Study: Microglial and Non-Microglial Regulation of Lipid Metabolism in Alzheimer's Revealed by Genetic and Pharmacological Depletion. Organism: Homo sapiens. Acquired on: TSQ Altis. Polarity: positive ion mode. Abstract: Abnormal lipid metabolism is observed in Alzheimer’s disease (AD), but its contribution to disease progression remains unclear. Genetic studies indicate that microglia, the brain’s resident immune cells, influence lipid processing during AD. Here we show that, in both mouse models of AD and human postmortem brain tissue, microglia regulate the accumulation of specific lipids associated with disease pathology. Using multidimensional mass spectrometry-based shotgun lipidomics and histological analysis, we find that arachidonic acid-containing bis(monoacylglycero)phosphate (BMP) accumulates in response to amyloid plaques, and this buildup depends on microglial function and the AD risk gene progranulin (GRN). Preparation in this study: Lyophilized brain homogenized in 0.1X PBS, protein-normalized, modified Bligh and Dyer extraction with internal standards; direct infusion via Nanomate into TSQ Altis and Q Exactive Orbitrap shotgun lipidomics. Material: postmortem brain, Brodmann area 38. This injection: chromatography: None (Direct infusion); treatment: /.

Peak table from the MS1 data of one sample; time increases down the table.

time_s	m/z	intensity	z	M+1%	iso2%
324	618.7	4.1e5	-	-	-
325	704.6	8.1e5	-	-	-
325	621.0	7.4e5	-	-	-
325	610.5	4.5e5	-	-	-
325	821.9	4.1e5	-	-	-
325	840.2	4.1e5	-	-	-
325	641.6	3.9e5	-	-	-
325	684.6	7.3e5	1	54	-
325	637.7	4.2e5	-	-	-
326	635.1	8.4e5	-	-	-
326	928.9	3.9e5	-	-	-
327	610.1	3.9e5	-	-	-
327	668.9	3.8e5	-	-	-
327	892.8	3.7e5	-	-	-
328	913.8	7.2e5	-	-	-
328	695.9	6.2e5	-	-	-
328	718.4	5.9e5	-	-	-
328	616.5	5.9e5	-	-	-
328	676.0	5.2e5	-	-	-
328	624.6	4.7e5	-	-	-
328	658.1	4.7e5	-	-	-
328	690.8	4.6e5	-	-	-
328	666.3	4.5e5	-	-	-
329	753.0	7.0e5	-	-	-
329	686.1	6.8e5	-	-	-
329	730.7	5.2e5	-	-	-
329	724.7	4.9e5	-	-	-
329	631.7	7.1e5	-	-	-
329	733.2	6.4e5	-	-	-
329	603.7	4.7e5	-	-	-
329	615.4	4.5e5	-	-	-
329	612.1	4.4e5	-	-	-
329	707.6	4.4e5	-	-	-
329	709.6	4.3e5	-	-	-
330	684.2	7.1e5	-	-	-
330	617.3	5.6e5	-	-	-
330	750.6	5.1e5	-	-	-
330	915.7	4.0e5	-	-	-
330	928.1	3.7e5	-	-	-
331	653.5	1.6e6	-	-	-
331	674.4	6.9e5	-	-	-
331	655.5	6.4e5	-	-	-
331	629.6	6.2e5	-	-	-
331	809.6	6.1e5	-	-	-
331	630.6	6.1e5	-	-	-
331	652.8	4.9e5	-	-	-
331	862.2	4.6e5	-	-	-
331	913.6	4.0e5	-	-	-
331	717.5	3.8e5	-	-	-
332	605.1	5.6e5	-	-	-
332	726.7	4.4e5	-	-	-
332	671.8	4.4e5	-	-	-
332	828.7	4.1e5	-	-	-
332	953.8	4.0e5	-	-	-
333	779.3	7.3e5	-	-	-
333	625.0	6.4e5	-	-	-
333	762.6	5.9e5	-	-	-
333	710.0	4.5e5	-	-	-
333	879.6	3.8e5	-	-	-
333	670.1	7.5e5	-	-	-
333	669.1	6.1e5	-	-	-
333	698.9	5.9e5	-	-	-
333	720.5	5.7e5	-	-	-
333	760.4	5.3e5	-	-	-
333	745.1	4.5e5	-	-	-
333	701.5	3.7e5	-	-	-
334	694.2	9.4e5	-	-	-
334	606.3	7.5e5	-	-	-
334	618.2	5.8e5	-	-	-
334	675.6	5.7e5	-	-	-
334	922.0	4.4e5	-	-	-
334	609.7	4.3e5	-	-	-
334	959.9	3.8e5	-	-	-
335	706.4	5.0e5	1	68	-
335	716.5	4.3e5	-	-	-
335	721.0	3.7e5	-	-	-
335	658.5	3.7e5	-	-	-
336	743.3	6.3e5	1	68	-
336	644.9	6.3e5	-	-	-
336	704.4	5.5e5	-	-	-
336	809.4	5.4e5	-	-	-
336	727.1	5.0e5	-	-	-
336	806.6	4.9e5	-	-	-
337	688.9	7.8e5	-	-	-
337	661.9	5.6e5	-	-	-
337	728.2	5.5e5	-	-	-
337	687.6	4.0e5	-	-	-
337	859.2	3.8e5	-	-	-
337	730.4	9.0e5	-	-	-
337	711.0	7.3e5	-	-	-
337	678.2	4.7e5	-	-	-
337	746.6	4.5e5	-	-	-
337	677.2	4.5e5	-	-	-
337	825.6	3.8e5	-	-	-
338	718.6	6.5e5	-	-	-
338	720.6	6.5e5	-	-	-
338	640.4	6.2e5	-	-	-
338	649.3	5.3e5	-	-	-
338	902.8	4.7e5	-	-	-
338	633.4	4.6e5	-	-	-
338	632.9	4.6e5	-	-	-
339	724.3	6.1e5	-	-	-
339	729.4	3.7e5	-	-	-
340	719.4	8.4e5	-	-	-
340	639.0	8.1e5	1	63	-
340	735.9	6.6e5	-	-	-
340	617.0	5.7e5	-	-	-
340	642.8	5.6e5	-	-	-
340	647.0	5.6e5	-	-	-
340	655.9	5.3e5	-	-	-
340	730.9	4.1e5	-	-	-
341	719.1	8.5e5	-	-	-
341	661.0	5.3e5	-	-	-
341	743.7	4.5e5	-	-	-
341	966.6	4.4e5	1	96	-
341	702.6	4.0e5	-	-	-
341	779.7	7.5e5	-	-	-
341	631.8	6.4e5	-	-	-
341	627.2	6.1e5	-	-	-
341	724.0	6.0e5	-	-	-
341	777.6	5.1e5	-	-	-
341	949.8	4.4e5	1	92	-
341	610.1	3.7e5	-	-	-
342	651.9	8.8e5	1	44	-
342	689.5	6.8e5	-	-	-
342	866.6	4.2e5	-	-	-
343	677.8	7.4e5	-	-	-
343	747.3	5.8e5	-	-	-
343	729.9	5.3e5	-	-	-
343	663.2	3.9e5	-	-	-
343	702.0	3.8e5	-	-	-
344	684.5	8.0e5	-	-	-
344	780.2	7.9e5	-	-	-
344	648.6	7.4e5	-	-	-
344	605.4	6.0e5	-	-	-
344	678.4	4.8e5	-	-	-
344	880.5	3.8e5	-	-	-
345	746.8	6.4e5	-	-	-
345	636.0	6.0e5	-	-	-
345	786.8	3.7e5	-	-	-
345	603.3	7.1e5	-	-	-
345	614.8	4.5e5	-	-	-
345	658.0	4.1e5	-	-	-
345	756.3	4.1e5	-	-	-
346	675.3	5.8e5	-	-	-
346	715.5	5.8e5	-	-	-
346	670.6	5.4e5	-	-	-
346	631.0	5.2e5	-	-	-
346	867.7	4.5e5	-	-	-
347	774.5	1.0e6	1	59	-
347	774.8	9.8e5	1	63	-
347	749.6	5.8e5	-	-	-
347	607.1	5.1e5	-	-	-
347	671.7	4.7e5	-	-	-
347	604.6	4.0e5	-	-	-
347	687.6	3.7e5	-	-	-
348	637.0	5.9e5	1	41	-
348	724.7	5.7e5	-	-	-
348	759.9	5.5e5	-	-	-
348	897.6	5.5e5	1	65	-
348	609.6	5.4e5	-	-	-
348	699.6	5.3e5	-	-	-
348	772.7	4.9e5	-	-	-
348	605.9	4.4e5	-	-	-
348	899.4	3.9e5	-	-	-
349	733.7	5.4e5	-	-	-
349	784.1	5.4e5	-	-	-
349	671.0	5.0e5	-	-	-
349	807.9	4.5e5	-	-	-
349	772.2	4.1e5	-	-	-
349	731.8	3.7e5	-	-	-
349	602.7	3.7e5	-	-	-
349	909.3	3.7e5	-	-	-
349	665.0	1.1e6	-	-	-
349	657.0	5.0e5	-	-	-
349	823.6	4.7e5	-	-	-
349	727.4	4.6e5	-	-	-
349	603.7	4.4e5	-	-	-
349	771.0	4.3e5	-	-	-
349	882.8	4.0e5	-	-	-
349	916.0	3.8e5	-	-	-
350	664.5	7.8e5	1	58	-
350	645.1	6.4e5	-	-	-
350	613.5	5.3e5	-	-	-
350	831.6	4.8e5	-	-	-
350	726.5	4.6e5	-	-	-
351	666.6	1.1e6	-	-	-
351	669.1	5.1e5	-	-	-
351	700.9	4.9e5	1	67	-
351	901.8	4.9e5	-	-	-
351	697.9	4.6e5	-	-	-
351	900.7	4.0e5	-	-	-
351	839.6	3.8e5	-	-	-
352	637.4	7.0e5	-	-	-
352	812.8	6.0e5	-	-	-
352	639.2	5.5e5	-	-	-
352	634.6	5.0e5	-	-	-
352	709.5	4.4e5	-	-	-
352	781.0	4.1e5	-	-	-
353	694.1	9.0e5	-	-	-
